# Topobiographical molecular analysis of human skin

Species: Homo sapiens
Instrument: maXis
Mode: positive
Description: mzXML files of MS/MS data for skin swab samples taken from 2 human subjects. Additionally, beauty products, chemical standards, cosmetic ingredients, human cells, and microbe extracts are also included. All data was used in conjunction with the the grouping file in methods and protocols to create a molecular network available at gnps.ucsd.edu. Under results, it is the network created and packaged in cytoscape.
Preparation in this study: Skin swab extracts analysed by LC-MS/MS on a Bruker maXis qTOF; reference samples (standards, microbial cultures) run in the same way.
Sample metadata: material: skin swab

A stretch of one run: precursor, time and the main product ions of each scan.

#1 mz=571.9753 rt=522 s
115.112 0.32
117.091 0.16
173.154 1.00
174.158 0.14
175.133 0.11
214.156 0.25
231.195 0.37
233.175 0.20
243.177 0.27
269.719 0.21
272.198 0.21
298.741 0.15
299.240 0.12
301.218 0.15
327.763 0.12
568.935 0.47
569.435 0.47
569.938 0.24

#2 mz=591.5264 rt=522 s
115.109 0.34
117.091 0.26
173.151 0.41
231.194 0.56
233.175 0.27
313.232 0.25
568.932 0.23
569.442 0.33
579.404 0.34
579.898 0.47
582.955 0.60
583.451 0.67
583.956 0.32
587.911 0.46
588.421 1.00
588.905 0.56
589.413 0.74
589.878 0.49

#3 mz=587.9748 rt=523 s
115.114 0.29
173.153 0.53
174.163 0.31
296.239 0.25
309.104 0.27
309.205 0.29
309.707 0.27
313.240 0.25
337.105 0.27
338.221 0.33
349.261 0.25
579.399 1.00
579.901 0.31
580.403 0.89
583.463 0.26
584.403 0.35
584.898 0.30
586.427 0.42

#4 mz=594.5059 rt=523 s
117.090 0.16
173.151 0.16
233.172 0.07
365.127 0.06
568.939 0.11
569.430 0.09
571.413 0.07
582.956 0.14
583.450 0.09
583.960 0.16
590.894 0.17
591.395 0.13
591.461 0.77
591.903 0.09
591.964 1.00
592.064 0.07
592.464 0.29
592.969 0.15

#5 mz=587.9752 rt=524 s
115.111 0.52
155.109 0.41
173.122 0.49
173.155 0.74
231.192 0.59
251.161 0.48
283.740 0.42
295.219 0.49
551.467 0.48
579.398 0.96
579.904 0.87
580.405 0.44
580.766 0.48
580.902 0.41
582.946 0.50
583.452 0.48
584.405 1.00
586.434 0.56

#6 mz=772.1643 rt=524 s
115.112 0.21
173.153 1.00
174.155 0.17
175.133 0.18
231.194 0.38
233.174 0.23
234.180 0.20
264.271 0.18
289.238 0.17
298.738 0.25
337.099 0.22
347.279 0.18
357.288 0.19
365.789 0.15
394.807 0.19
453.350 0.16
754.619 0.14
770.577 0.15

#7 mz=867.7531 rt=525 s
115.113 0.16
173.154 0.43
175.136 0.11
231.197 0.18
233.170 0.13
255.234 0.11
283.262 1.00
284.266 0.23
299.292 0.09
337.106 0.13
351.143 0.08
427.307 0.10
429.283 0.18
582.403 0.12
785.549 0.08
864.718 0.50
865.716 0.34
866.033 0.08

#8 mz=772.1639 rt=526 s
115.111 0.68
117.090 0.24
173.153 1.00
175.133 0.14
184.070 0.17
231.193 0.69
233.174 0.27
269.722 0.25
289.235 0.46
291.216 0.18
298.742 0.32
299.242 0.18
327.764 0.22
330.238 0.29
347.279 0.20
365.132 0.20
405.319 0.15
443.841 0.15

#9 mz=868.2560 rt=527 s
115.111 0.57
117.089 0.32
159.139 0.21
173.150 0.68
175.134 0.21
231.197 0.29
232.203 0.24
233.173 0.18
283.262 1.00
284.266 0.23
349.259 0.20
369.258 0.23
371.238 0.25
405.326 0.21
487.323 0.19
864.719 0.86
865.723 0.44
866.724 0.24

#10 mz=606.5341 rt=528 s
115.111 0.36
117.091 0.39
159.136 0.31
173.153 0.54
214.157 0.30
231.192 0.24
255.232 0.28
289.228 0.24
298.731 0.40
365.135 0.76
366.138 0.30
597.954 0.81
598.453 1.00
598.952 0.32
599.449 0.27
600.425 0.54
600.935 0.35
601.924 0.23

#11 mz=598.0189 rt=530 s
115.112 0.22
117.091 0.29
173.152 1.00
174.156 0.13
175.134 0.23
231.195 0.51
232.200 0.20
233.174 0.39
241.199 0.17
269.719 0.28
270.221 0.15
272.196 0.26
298.739 0.13
327.761 0.44
357.289 0.17
366.146 0.13
384.295 0.15
596.479 0.26

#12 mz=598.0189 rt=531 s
115.112 0.28
117.091 0.36
173.153 1.00
174.157 0.15
214.156 0.24
231.195 0.36
232.198 0.15
233.174 0.24
241.199 0.21
243.176 0.16
269.721 0.43
272.196 0.15
289.238 0.28
298.738 0.31
309.228 0.16
327.759 0.16
356.779 0.20
596.487 0.27

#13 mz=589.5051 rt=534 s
115.111 0.54
117.090 0.61
173.117 0.25
173.154 1.00
174.157 0.25
175.132 0.50
214.151 0.19
231.196 0.54
232.195 0.15
233.174 0.36
291.217 0.53
347.278 0.13
349.255 0.30
465.344 0.15
523.384 0.25
580.763 0.13
587.409 0.13
587.757 0.15

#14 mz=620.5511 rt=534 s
115.112 0.16
117.091 0.18
173.154 0.56
231.198 0.33
233.177 0.15
251.161 0.13
597.957 0.18
608.423 0.14
608.917 0.16
611.969 0.12
612.472 0.43
612.977 0.14
616.934 0.73
617.435 1.00
617.934 0.89
618.438 0.31
618.502 0.39
618.941 0.15

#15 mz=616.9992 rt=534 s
115.112 0.27
173.153 1.00
175.145 0.21
231.192 0.31
249.065 0.25
303.119 0.26
365.137 0.21
463.357 0.22
483.332 0.21
597.956 0.36
608.419 0.46
608.922 0.46
609.420 0.27
611.970 0.66
612.458 0.35
613.439 0.33
613.930 0.49
614.928 0.22

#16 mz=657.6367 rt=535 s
109.101 0.09
115.072 0.09
135.118 0.08
195.121 0.06
247.129 0.06
265.252 0.07
339.288 1.00
340.292 0.17
357.303 0.07
575.829 0.06
603.475 0.08
603.533 0.36
604.540 0.18
605.545 0.11
611.431 0.12
611.924 0.08
612.430 0.12
621.545 0.10

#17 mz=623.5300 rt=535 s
117.092 0.10
173.150 0.10
231.195 0.07
233.172 0.07
269.717 0.10
597.956 0.20
598.462 0.16
612.979 0.13
619.454 0.08
619.789 0.09
619.914 0.12
620.411 0.13
620.482 0.87
620.908 0.15
620.984 1.00
621.415 0.07
621.488 0.43
621.987 0.20

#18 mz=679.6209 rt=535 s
307.109 0.04
327.078 0.09
337.105 0.44
338.104 0.12
365.135 1.00
366.136 0.39
383.144 0.24
384.147 0.08
439.204 0.16
440.207 0.06
441.213 0.05
495.267 0.07
496.270 0.06
608.390 0.06
611.418 0.08
663.454 0.56
664.463 0.11
665.462 0.07

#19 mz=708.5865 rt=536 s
251.046 0.08
307.109 0.08
327.079 0.14
337.114 0.06
365.135 1.00
365.180 0.05
366.140 0.39
367.142 0.12
383.139 0.19
439.201 0.23
495.266 0.09
496.274 0.11
607.393 0.06
609.392 0.05
611.446 0.06
663.451 0.25
664.455 0.07
705.463 0.05

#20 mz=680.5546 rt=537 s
327.081 0.16
337.105 0.38
338.106 0.08
339.104 0.05
365.135 1.00
366.139 0.26
367.143 0.04
383.140 0.18
384.144 0.04
439.203 0.18
440.206 0.07
495.266 0.05
496.271 0.04
611.417 0.04
611.919 0.05
663.456 0.38
664.459 0.30
665.456 0.05

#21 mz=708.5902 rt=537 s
327.077 0.31
328.081 0.08
337.102 0.05
357.975 0.05
365.135 1.00
366.138 0.36
367.148 0.06
383.139 0.32
384.137 0.10
439.203 0.33
440.206 0.11
441.213 0.05
495.266 0.25
496.273 0.08
611.932 0.07
663.453 0.50
664.454 0.15
665.461 0.06

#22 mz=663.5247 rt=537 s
173.158 0.26
175.133 0.21
231.195 0.24
251.045 0.31
265.966 0.28
327.079 0.47
383.139 1.00
384.139 0.17
385.142 0.18
439.199 0.48
440.211 0.40
495.256 0.18
607.393 0.30
608.395 0.35
611.429 0.17
658.497 0.26
660.613 0.19
661.487 0.30

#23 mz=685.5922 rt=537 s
117.094 0.33
149.097 0.33
225.153 0.35
269.713 0.36
338.129 0.35
367.133 0.37
496.274 0.40
606.283 0.36
608.404 0.40
611.422 1.00
611.919 0.59
635.445 0.43
664.448 0.43
665.472 0.39
666.468 0.47
682.982 0.53
683.503 0.47
684.009 0.76

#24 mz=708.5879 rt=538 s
147.115 0.06
184.068 0.05
251.044 0.06
327.077 0.19
328.074 0.04
365.135 1.00
366.139 0.23
367.138 0.07
383.141 0.33
384.148 0.07
439.204 0.32
440.208 0.06
495.267 0.21
496.267 0.07
607.386 0.09
608.399 0.05
663.454 0.33
664.459 0.15

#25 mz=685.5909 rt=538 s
117.090 0.64
233.174 0.48
269.841 0.43
319.743 0.61
365.132 0.57
366.137 0.64
367.143 0.46
497.278 0.42
553.328 0.45
608.391 0.48
611.417 0.81
611.926 0.43
612.407 0.57
665.458 0.93
677.506 0.57
681.529 0.42
682.523 1.00
683.519 0.77

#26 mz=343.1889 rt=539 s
99.047 0.05
105.032 0.32
106.039 0.05
107.965 0.07
163.074 1.00
163.106 0.04
164.077 0.17
211.133 0.05
234.082 0.06
241.192 0.04
261.118 0.04
289.207 0.05
301.062 0.04
311.225 0.05
340.366 0.06
341.263 0.04
341.353 0.08

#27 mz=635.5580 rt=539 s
115.109 0.95
133.085 0.41
173.152 1.00
231.193 0.36
269.706 0.35
283.266 0.43
298.737 0.36
321.246 0.38
395.361 0.45
413.372 0.53
443.835 0.47
584.463 0.53
598.462 0.42
626.973 0.77
627.964 0.35
629.441 0.36
629.479 0.57
633.447 0.41

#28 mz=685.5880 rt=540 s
157.120 0.70
195.118 0.56
365.146 0.65
367.145 0.61
368.145 0.67
429.280 0.60
455.846 0.49
497.270 0.63
552.332 0.49
553.345 1.00
611.426 0.65
665.457 0.63
677.487 0.65
681.896 0.58
682.202 0.56
682.825 0.88
683.495 0.82
683.844 0.61

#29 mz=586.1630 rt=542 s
115.114 0.31
117.092 0.70
173.152 0.33
175.130 0.32
214.157 0.43
231.195 0.39
371.243 0.32
563.386 0.34
579.107 0.45
579.447 0.39
579.770 0.43
580.427 0.71
580.760 1.00
581.097 0.43
581.432 0.38
582.419 0.39
582.741 0.37
584.442 0.48

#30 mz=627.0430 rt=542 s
115.111 0.28
117.091 0.36
173.153 1.00
175.131 0.24
214.158 0.20
231.194 0.24
233.175 0.46
269.718 0.31
272.201 0.20
291.215 0.16
298.742 0.16
301.216 0.16
347.278 0.16
619.127 0.20
623.807 0.23
624.800 0.32
625.133 0.39
625.456 0.32

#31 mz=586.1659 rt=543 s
115.110 0.56
173.153 0.84
175.132 0.53
214.154 0.77
233.174 0.80
241.197 0.49
243.179 0.62
269.724 0.60
298.742 0.50
327.764 0.59
578.766 0.79
579.105 0.70
579.447 0.67
579.779 0.77
580.427 0.70
580.763 0.92
582.753 0.52
584.450 1.00

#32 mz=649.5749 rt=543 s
115.113 0.02
117.089 0.02
255.229 0.03
337.104 1.00
338.109 0.20
339.114 0.03
365.140 0.03
640.989 0.02
646.137 0.05
646.447 0.02
646.597 0.02
646.949 0.02
647.465 0.05
647.606 0.03
647.798 0.02

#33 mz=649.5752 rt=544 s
173.153 0.04
231.194 0.03
283.261 0.03
337.104 1.00
338.108 0.22
638.440 0.02
640.996 0.03
645.944 0.03
646.117 0.02
646.456 0.07
646.797 0.03
646.967 0.03
647.434 0.05
647.469 0.04
647.605 0.03
647.772 0.04

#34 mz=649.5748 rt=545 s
115.112 0.05
117.092 0.03
173.151 0.04
280.187 0.03
337.105 1.00
338.107 0.16
637.441 0.03
637.939 0.03
638.447 0.03
645.954 0.10
646.455 0.14
646.600 0.06
646.785 0.03
646.951 0.11
647.418 0.04
647.461 0.04
647.782 0.03
647.957 0.03

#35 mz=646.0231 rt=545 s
115.112 0.33
117.092 0.42
173.151 0.36
255.234 0.28
256.236 0.20
283.263 0.29
337.104 1.00
405.327 0.18
637.437 0.24
637.939 0.51
638.810 0.25
640.987 0.23
642.452 0.44
642.826 0.31
642.950 0.18
643.164 0.18
644.146 0.54
644.472 0.58

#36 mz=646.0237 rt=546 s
117.091 0.32
173.153 0.64
231.193 0.47
233.171 0.30
255.229 0.78
309.204 0.35
337.103 0.82
365.138 0.41
637.442 0.82
637.945 0.72
638.447 0.76
641.946 0.56
642.450 1.00
642.824 0.45
642.949 0.30
643.453 0.32
644.139 0.45
644.479 0.70

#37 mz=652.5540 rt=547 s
115.110 0.05
173.154 0.11
337.104 1.00
338.107 0.22
339.109 0.08
626.973 0.06
629.442 0.04
640.982 0.04
641.491 0.10
648.434 0.04
648.934 0.08
649.437 0.13
649.503 0.69
649.941 0.04
650.004 0.65
650.440 0.05
650.507 0.37
651.009 0.13

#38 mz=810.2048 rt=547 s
115.111 0.53
131.101 0.25
173.153 1.00
233.179 0.23
281.240 0.24
283.262 0.37
331.189 0.29
365.136 0.38
411.354 0.25
467.337 0.25
487.319 0.24
640.448 0.42
640.938 0.59
641.432 0.41
651.436 0.24
683.439 0.24
807.472 0.24
808.666 0.27

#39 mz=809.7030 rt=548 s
115.113 0.46
117.090 0.61
173.153 1.00
175.132 0.80
231.198 0.52
233.173 0.65
269.720 0.31
365.129 0.44
371.252 0.30
445.304 0.36
640.448 0.80
641.440 0.57
658.938 0.30
725.920 0.30
751.293 0.30
798.823 0.30
806.668 0.39
807.054 0.43

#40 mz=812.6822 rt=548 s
108.087 0.06
115.110 0.13
117.091 0.12
145.128 0.07
173.154 0.19
233.172 0.10
283.258 0.07
371.233 0.07
460.285 0.05
640.440 0.10
640.950 0.09
657.388 0.07
801.593 0.06
809.615 0.77
810.113 1.00
810.614 0.44
811.119 0.14
812.681 0.06

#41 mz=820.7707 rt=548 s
117.096 0.07
233.179 0.06
256.120 0.06
283.262 1.00
284.267 0.20
285.260 0.06
337.234 0.06
365.143 0.08
366.134 0.06
393.947 0.05
640.444 0.05
648.927 0.06
683.446 0.09
706.944 0.06
785.569 0.05
786.055 0.06
795.545 0.06
812.071 0.06

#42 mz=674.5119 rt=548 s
145.077 0.05
184.070 0.06
233.128 0.05
307.747 0.05
337.104 0.62
365.134 1.00
366.131 0.05
395.361 0.05
611.448 0.05
629.948 0.05
640.446 0.38
640.582 0.05
640.944 0.51
641.447 0.19
641.942 0.14
654.917 0.05
654.952 0.05
672.477 0.05

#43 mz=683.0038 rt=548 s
233.171 0.06
282.201 0.05
337.104 0.40
338.108 0.27
339.113 0.07
364.117 0.06
365.136 1.00
366.137 0.66
367.139 0.10
368.147 0.07
602.512 0.06
640.442 0.24
640.944 0.19
641.292 0.05
641.448 0.17
641.922 0.05
659.399 0.06
681.496 0.06

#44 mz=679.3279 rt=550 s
129.984 0.02
173.155 0.03
243.179 0.04
283.265 0.04
337.104 0.54
338.109 0.09
339.106 0.02
365.136 1.00
366.138 0.21
367.145 0.04
383.096 0.02
438.006 0.02
439.206 0.03
463.383 0.03
640.436 0.08
640.950 0.08
663.446 0.04
677.469 0.02

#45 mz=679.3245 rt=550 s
173.152 0.03
301.221 0.02
337.105 0.52
338.108 0.12
339.112 0.03
365.136 1.00
366.139 0.27
367.143 0.04
640.440 0.04
640.940 0.03
641.463 0.02
663.465 0.03

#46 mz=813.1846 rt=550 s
115.110 0.13
117.089 0.13
159.137 0.05
173.154 0.23
175.132 0.08
231.196 0.09
241.199 0.05
365.131 0.11
429.274 0.08
640.436 0.05
802.105 0.06
804.087 0.06
809.613 0.58
810.115 1.00
810.618 0.68
811.122 0.24
811.432 0.05
811.624 0.09

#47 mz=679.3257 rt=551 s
115.107 0.02
173.156 0.02
243.098 0.02
337.105 0.63
338.107 0.05
365.135 1.00
366.138 0.29
367.142 0.05
663.455 0.02

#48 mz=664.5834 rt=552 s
115.112 0.40
117.089 0.46
173.152 1.00
175.132 0.52
233.179 0.37
322.116 0.37
349.207 0.37
365.136 0.41
385.817 0.37
405.319 0.47
655.989 0.72
656.501 0.35
656.825 0.64
657.166 0.47
658.143 0.36
658.976 0.47
661.478 0.38
662.506 0.48

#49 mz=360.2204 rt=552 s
105.033 0.29
106.035 0.04
126.959 0.02
163.075 1.00
164.078 0.15
165.079 0.02
358.204 0.02

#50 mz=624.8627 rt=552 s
115.111 0.93
117.091 0.54
173.154 1.00
175.132 0.56
231.196 0.93
233.173 0.79
241.203 0.33
269.718 0.52
291.211 0.44
298.739 0.53
327.756 0.49
617.804 0.55
618.134 0.37
619.115 0.62
619.446 0.38
621.474 0.40
622.939 0.56
623.146 0.34

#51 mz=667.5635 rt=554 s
115.111 0.12
117.089 0.17
173.153 0.24
231.196 0.08
233.171 0.04
269.715 0.07
299.739 0.04
655.994 0.17
656.493 0.13
657.000 0.10
657.503 0.04
658.471 0.04
658.974 0.05
664.508 1.00
664.678 0.04
665.011 0.88
665.512 0.59
666.011 0.15

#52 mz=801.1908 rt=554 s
115.112 0.47
117.092 1.00
173.154 0.79
175.129 0.51
176.133 0.37
231.195 0.54
269.722 0.37
283.262 0.36
289.240 0.37
298.737 0.41
309.278 0.33
328.254 0.44
347.283 0.39
356.782 0.40
365.131 0.58
385.813 0.31
797.950 0.36
799.646 0.34

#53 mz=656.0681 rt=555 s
115.108 1.00
173.153 0.91
174.158 0.45
214.151 0.44
231.195 0.93
233.173 0.66
269.718 0.66
283.262 0.68
327.763 0.78
337.108 0.72
338.109 0.96
339.109 0.49
347.273 0.55
385.802 0.53
401.234 0.54
411.358 0.74
652.531 0.48
653.504 0.55

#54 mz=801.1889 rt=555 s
173.152 1.00
175.136 0.23
231.196 0.71
232.202 0.20
233.176 0.25
269.713 0.26
298.743 0.29
307.240 0.17
309.285 0.17
327.754 0.36
347.275 0.18
365.268 0.19
371.239 0.17
405.311 0.21
429.285 0.18
798.649 0.19
799.178 0.15
799.576 0.23

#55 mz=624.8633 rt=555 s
115.074 0.44
115.112 0.38
173.153 0.67
241.200 0.64
269.723 1.00
299.246 0.45
327.763 0.36
356.788 0.43
371.232 0.41
385.795 0.35
617.471 0.85
617.797 0.50
619.122 0.41
619.786 0.40
620.115 0.38
621.432 0.57
621.474 0.39
623.143 0.66

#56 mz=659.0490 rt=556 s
115.112 0.20
116.113 0.12
117.090 0.26
173.153 0.80
174.154 0.15
175.133 0.18
231.195 0.32
233.174 0.23
269.718 0.22
272.194 0.49
298.738 0.19
299.240 0.13
301.222 0.13
330.234 0.14
655.998 1.00
656.496 0.95
656.999 0.66
657.506 0.25

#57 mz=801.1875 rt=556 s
101.092 0.18
115.110 0.26
116.116 0.15
117.092 0.37
173.153 1.00
231.192 0.37
232.199 0.16
233.171 0.38
269.720 0.26
289.236 0.32
290.245 0.18
328.259 0.19
347.275 0.17
405.327 0.17
601.431 0.17
797.947 0.14
798.641 0.19
799.581 0.14

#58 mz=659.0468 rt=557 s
115.112 0.32
117.090 0.22
173.153 0.54
231.194 0.35
233.174 0.25
241.197 0.16
269.718 0.16
270.220 0.17
272.197 0.14
289.235 0.16
298.738 0.24
299.240 0.18
327.761 0.18
347.277 0.14
655.998 0.93
656.498 1.00
657.000 0.60
657.498 0.28

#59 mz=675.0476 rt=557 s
117.092 0.04
173.154 0.08
174.159 0.04
175.134 0.03
231.191 0.04
243.105 0.05
283.265 0.05
309.200 0.03
337.104 0.47
338.105 0.04
365.134 1.00
366.138 0.07
670.017 0.04
670.969 0.04
671.468 0.15
671.967 0.05
672.481 0.04
672.538 0.04

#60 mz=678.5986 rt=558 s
115.112 0.07
117.090 0.03
173.153 0.04
174.155 0.04
233.169 0.03
283.259 0.03
337.104 0.54
338.106 0.10
365.135 1.00
366.140 0.21
367.144 0.04
666.960 0.03
670.020 0.03
670.513 0.03
674.973 0.12
675.473 0.17
675.973 0.11
676.478 0.06
